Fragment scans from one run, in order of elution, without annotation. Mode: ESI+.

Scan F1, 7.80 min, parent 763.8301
mass	Relative
763.8289	125
761.9055	337
761.8303	178
760.9091	256
759.9065	511
424.9362	62
423.9579	43
422.9528	227
421.9614	36
420.9569	93
378.9311	87
377.9348	29
376.9325	152
374.9340	34
340.9588	166
339.9552	999
338.9604	121
337.9574	468
296.8766	61
294.8792	124
293.8937	29
292.8811	38
281.8854	40
280.8819	338
279.8869	35
278.8841	199
199.9653	30
84.0451	29

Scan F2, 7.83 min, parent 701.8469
mass	Relative
701.8447	999
699.8469	682
698.8533	26
406.9429	28
380.9455	26
378.9475	65
376.9499	29
354.9680	17
352.9676	55
350.9705	23
331.8752	15
320.9141	17
318.9151	34
316.9163	18
305.8937	15
290.8818	20
280.8817	108
279.8867	30
278.8838	288
276.8866	130
239.9970	22
237.9992	23
226.9886	36
224.9902	25
218.1042	32
199.9650	21
197.9670	24

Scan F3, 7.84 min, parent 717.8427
mass	Relative
717.8396	999
715.8423	651
714.8472	25
380.9464	57
378.9480	138
376.9493	60
354.9666	31
352.9681	88
350.9716	25
318.9141	23
296.8768	197
295.8828	48
294.8787	537
293.8852	22
292.8807	220
280.8815	23
278.8845	58
276.8860	26
226.9893	29
224.9917	23
218.1056	30

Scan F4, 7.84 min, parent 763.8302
mass	Relative
763.8283	374
761.9041	277
761.8301	561
760.9095	269
760.8346	68
759.9057	496
759.8324	70
424.9348	220
422.9397	385
420.9509	101
389.9154	88
378.9296	314
377.9345	73
376.9317	489
374.9325	157
340.9583	151
339.9551	999
338.9606	125
337.9568	537
332.8577	71
296.8767	230
295.8890	65
294.8783	473
293.8935	129
292.8815	127
280.8818	372
278.8838	207
84.0453	112

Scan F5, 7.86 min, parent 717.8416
mass	Relative
717.8406	999
715.8425	651
714.8506	30
380.9460	50
379.9503	19
378.9474	146
376.9503	60
361.9206	16
354.9663	32
352.9682	74
350.9704	31
347.8686	15
333.8900	16
321.8899	15
319.8760	16
318.9148	30
297.8801	18
296.8767	198
295.8821	39
294.8788	484
293.8843	19
292.8807	194
280.8818	23
278.8841	60
276.8853	26
226.9887	27
224.9911	28
218.1044	29

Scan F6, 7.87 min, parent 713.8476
mass	Relative
713.8463	929
711.8655	53
380.9445	36
379.9504	35
378.9483	279
376.9498	258
366.9835	91
364.9871	42
361.9218	38
352.9689	146
350.9714	162
347.8694	35
333.8895	35
318.9162	39
316.9179	57
296.8773	130
295.8831	71
294.8787	946
293.8848	70
292.8806	999
278.8838	135
276.8857	127
240.9725	53
237.9991	49
226.9888	34
224.9904	116
218.1052	65
72.0817	87

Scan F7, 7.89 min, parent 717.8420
mass	Relative
717.8399	999
715.8431	650
714.8511	29
380.9454	71
379.9506	22
378.9474	166
376.9500	66
368.9818	24
366.9842	41
361.9218	19
354.9669	38
352.9682	97
350.9703	37
333.8904	20
321.8894	22
318.9151	25
296.8768	232
295.8826	49
294.8785	611
293.8853	25
292.8807	258
280.8819	39
278.8838	83
276.8865	29
226.9890	37
224.9911	35
218.1050	34
72.0812	46

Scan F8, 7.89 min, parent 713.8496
mass	Relative
713.8517	982
711.8646	127
392.9636	41
378.9483	236
376.9498	293
368.9816	62
366.9844	208
364.9861	150
361.9205	33
352.9680	151
350.9708	126
347.8698	42
318.9136	54
316.9167	44
296.8769	139
295.8823	53
294.8788	896
293.8852	62
292.8810	999
280.8821	35
278.8840	175
276.8861	189
267.9599	37
240.9719	50
237.9986	47
224.9908	89
218.1045	58
72.0816	176

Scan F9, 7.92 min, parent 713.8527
mass	Relative
713.8495	914
711.8642	114
392.9646	35
378.9475	216
376.9489	291
368.9817	47
366.9839	200
364.9867	96
361.9227	41
352.9675	144
350.9707	143
347.8685	37
333.8905	36
318.9158	46
316.9167	50
296.8763	122
295.8817	41
294.8786	921
293.8838	74
292.8805	999
288.8858	42
278.8842	180
276.8853	176
237.9975	44
226.9889	42
224.9911	81
218.1049	48
72.0817	181

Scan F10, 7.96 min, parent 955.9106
mass	Relative
955.9110	237
953.9118	140
951.9141	24
939.8963	42
938.9034	22
937.8994	62
936.9008	21
935.9042	56
890.8986	21
526.0281	33
206.1115	111
206.0444	20
205.1083	999
204.0991	23
203.0930	108
202.0847	20
153.0769	46
148.0744	26
111.0773	77
110.0715	972
109.0638	54

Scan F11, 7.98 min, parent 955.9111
mass	Relative
955.9103	217
953.9108	134
939.8953	44
937.9011	66
936.9018	24
935.9030	49
526.0276	25
206.1119	111
205.1083	999
204.0973	26
203.0931	136
148.0749	24
111.0765	76
110.0716	968
109.0638	33

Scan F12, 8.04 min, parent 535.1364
mass	Relative
535.1359	387
533.1381	193
339.9561	155
338.9616	44
337.9580	338
336.9624	21
335.9596	160
280.8824	63
278.8845	147
276.8863	68
199.1888	129
198.1855	999

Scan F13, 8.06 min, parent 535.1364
mass	Relative
535.1348	423
533.1370	180
339.9548	128
338.9602	39
337.9572	321
336.9615	24
335.9591	145
280.8819	55
278.8840	139
276.8855	76
199.1880	137
198.1851	999

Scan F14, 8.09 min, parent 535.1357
mass	Relative
535.1350	404
533.1368	190
339.9557	135
338.9608	37
337.9575	333
336.9632	21
335.9591	151
280.8818	57
278.8833	152
276.8860	70
199.1883	124
198.1853	999

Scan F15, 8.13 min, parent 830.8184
mass	Relative
538.9436	69
536.9437	163
534.9464	66
518.9337	36
493.9558	34
394.9059	32
351.9734	37
349.9739	34
349.8691	55
347.8699	145
345.8714	72
332.8576	62
323.8899	44
321.8893	108
319.8868	54
296.8770	425
295.8819	84
294.8787	999
293.8839	60
292.8809	460
278.8843	91
276.8856	60
242.9712	61
240.9728	73
171.0401	216
157.0604	46
153.0300	52
137.0356	38

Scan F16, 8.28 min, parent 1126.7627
mass	Relative
753.5164	30
752.5134	120
751.5103	252
394.2699	31
378.2650	29
377.2624	224
376.2590	999

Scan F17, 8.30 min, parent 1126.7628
mass	Relative
753.5165	27
752.5135	118
751.5103	245
394.2700	29
378.2650	29
377.2620	228
376.2589	999

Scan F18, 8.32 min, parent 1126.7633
mass	Relative
753.5186	28
752.5150	112
751.5118	240
394.2704	35
378.2658	28
377.2630	228
376.2596	999

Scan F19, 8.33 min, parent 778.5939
mass	Relative
776.5028	35
775.5002	156
774.4964	36
590.9677	48
590.4672	88
430.4249	23
429.4216	70
403.3383	76
403.2214	22
402.8401	72
401.2495	56
400.2481	448
399.2450	999
398.2422	713
394.2713	21
377.2633	117
376.2601	482
140.1432	37

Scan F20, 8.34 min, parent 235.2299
mass	Relative
235.2296	999
224.5985	40
81.0706	58

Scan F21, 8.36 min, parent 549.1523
mass	Relative
549.1513	446
547.1534	225
339.9555	178
338.9615	40
337.9582	318
335.9596	184
280.8824	79
278.8843	141
276.8869	78
213.2044	157
212.2011	999
123.1180	27

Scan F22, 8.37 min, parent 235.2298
mass	Relative
235.2292	999
214.2050	32
121.0646	29
96.0805	32
95.0861	36
93.0704	30
81.0703	77
79.0548	45
67.0550	35

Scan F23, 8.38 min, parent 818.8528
mass	Relative
482.9605	48
481.9572	326
480.9616	143
479.9589	798
478.9639	70
477.9609	312
461.9478	36
446.9378	92
442.3065	96
334.8560	97
332.8584	225
330.8602	95
323.8878	61
321.8894	165
319.8885	80
306.8743	43
296.8767	409
295.8821	80
294.8786	999
293.8835	45
292.8808	453
291.8550	63
278.8837	74
242.9713	149
240.9734	146
141.0662	54
115.0870	139
98.0604	407

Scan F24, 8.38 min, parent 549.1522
mass	Relative
549.1508	450
547.1528	197
339.9551	160
338.9599	42
337.9572	340
336.9621	25
335.9591	154
280.8817	53
278.8833	143
276.8857	64
213.2046	149
212.2009	999
123.1168	21

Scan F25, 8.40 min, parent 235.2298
mass	Relative
235.2291	999
214.2055	40
81.0711	28

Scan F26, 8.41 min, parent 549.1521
mass	Relative
549.1503	444
547.1520	214
339.9552	144
338.9597	41
337.9572	334
335.9591	168
280.8813	53
278.8836	152
276.8861	63
213.2042	149
212.2008	999

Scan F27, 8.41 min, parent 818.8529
mass	Relative
482.9594	51
481.9564	345
480.9608	117
479.9583	820
478.9628	73
477.9603	377
446.9389	79
443.3087	89
442.3058	361
358.2487	168
334.8564	91
332.8582	236
330.8594	113
323.8871	65
321.8890	156
319.8878	69
296.8768	385
295.8825	86
294.8785	999
293.8847	51
292.8804	470
291.8550	78
278.8832	76
242.9713	155
240.9725	180
141.0654	51
115.0870	133
98.0605	443

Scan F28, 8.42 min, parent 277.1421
mass	Relative
277.1407	270
275.0784	999
199.9656	103
197.9673	63
128.1070	48
100.0762	69

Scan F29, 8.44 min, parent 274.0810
mass	Relative
274.0802	999
199.9657	228
197.9674	216
128.1068	100
100.0759	172

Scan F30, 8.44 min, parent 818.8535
mass	Relative
481.9571	337
480.9628	125
479.9593	809
478.9635	69
477.9615	324
448.9352	50
446.9389	75
442.3065	123
437.1940	84
415.2118	49
387.1931	88
334.8567	81
332.8584	223
331.1308	47
330.8606	94
323.8884	67
321.8892	151
319.8835	51
296.8772	399
295.8831	90
294.8791	999
292.8810	506
291.8554	64
278.8843	81
242.9709	165
240.9734	141
115.0870	136
98.0606	428

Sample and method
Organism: Pseudoceratina (sponge)
Study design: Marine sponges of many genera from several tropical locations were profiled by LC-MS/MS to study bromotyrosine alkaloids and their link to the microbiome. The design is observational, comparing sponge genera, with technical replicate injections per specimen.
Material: frozen sponge tissue
Method: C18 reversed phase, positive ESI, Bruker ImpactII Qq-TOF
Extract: dichloromethane-methanol (1:1)
Study: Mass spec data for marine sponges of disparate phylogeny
